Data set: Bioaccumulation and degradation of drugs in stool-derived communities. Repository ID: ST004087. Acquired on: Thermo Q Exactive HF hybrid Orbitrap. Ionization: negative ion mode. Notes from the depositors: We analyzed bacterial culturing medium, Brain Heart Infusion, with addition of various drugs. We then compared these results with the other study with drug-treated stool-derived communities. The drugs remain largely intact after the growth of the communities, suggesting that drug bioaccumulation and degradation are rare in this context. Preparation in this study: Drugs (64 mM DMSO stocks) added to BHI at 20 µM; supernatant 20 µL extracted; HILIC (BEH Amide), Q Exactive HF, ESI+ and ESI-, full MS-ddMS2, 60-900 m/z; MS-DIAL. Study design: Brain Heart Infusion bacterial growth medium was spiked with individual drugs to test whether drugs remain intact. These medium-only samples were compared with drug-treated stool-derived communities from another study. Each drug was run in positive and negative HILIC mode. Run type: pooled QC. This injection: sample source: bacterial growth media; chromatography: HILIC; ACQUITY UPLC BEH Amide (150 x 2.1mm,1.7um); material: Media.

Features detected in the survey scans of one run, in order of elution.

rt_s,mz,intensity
21,326.904,1.3e5
22,587.383,1.9e5
22,188.986,1.8e5
22,233.154,4.6e5
22,220.147,4.0e5
22,180.030,3.6e5
22,250.145,1.7e5
23,365.216,4.1e5
23,567.392,3.7e5
23,339.291,8.1e5
23,239.129,7.1e5
23,381.338,4.5e5
23,381.211,3.6e5
23,423.385,2.0e5
23,113.008,1.7e5
23,223.134,1.6e5
24,297.244,1.3e6
24,393.278,1.2e6
24,255.038,1.0e6
24,547.016,9.5e5
24,338.162,5.7e5
24,465.031,4.4e5
24,545.019,4.4e5
24,104.034,3.4e5
24,367.286,3.2e5
24,353.270,3.2e5
24,492.050,2.9e5
24,283.119,1.1e6
24,255.197,9.9e5
24,403.307,9.4e5
24,299.259,6.9e5
24,311.223,6.7e5
24,299.114,6.3e5
24,269.212,5.0e5
24,365.246,3.7e5
24,291.087,3.4e5
24,179.056,2.8e5
24,141.045,2.3e5
24,513.016,2.2e5
24,502.224,2.1e5
24,439.380,1.4e5
25,375.275,1.3e6
25,213.149,1.2e6
25,313.239,8.8e5
25,327.064,8.3e5
25,239.092,6.6e5
25,383.280,6.4e5
25,329.233,6.3e5
25,309.171,6.0e5
25,355.286,5.7e5
25,118.050,5.5e5
25,269.176,5.3e5
25,343.176,5.1e5
25,419.193,4.8e5
25,403.197,4.7e5
25,369.301,4.5e5
25,387.114,4.5e5
25,373.187,4.0e5
25,385.260,3.8e5
25,285.171,3.3e5
25,327.218,3.1e5
25,431.229,2.9e5
25,357.192,2.8e5
25,417.213,2.7e5
25,435.188,2.6e5
25,341.197,2.6e5
25,405.080,2.6e5
25,357.156,2.5e5
25,313.202,2.5e5
25,369.265,2.4e5
25,391.162,2.3e5
25,329.061,2.3e5
25,405.177,2.3e5
25,186.055,2.2e5
25,447.224,2.1e5
25,461.240,2.0e5
25,387.166,1.7e5
25,401.218,1.7e5
25,373.223,1.7e5
25,399.275,1.6e5
25,431.192,1.6e5
25,445.208,1.5e5
25,459.224,1.4e5
25,215.092,1.3e6
25,180.102,1.2e6
25,127.039,1.0e6
25,243.124,9.8e5
25,141.001,9.7e5
25,172.040,9.6e5
25,372.094,9.4e5
25,285.207,9.1e5
25,317.124,9.0e5
25,241.144,8.7e5
25,293.176,7.9e5
25,180.066,7.7e5
25,99.044,7.4e5
25,271.192,7.2e5
25,367.231,6.9e5
25,155.071,6.4e5
25,171.102,6.3e5
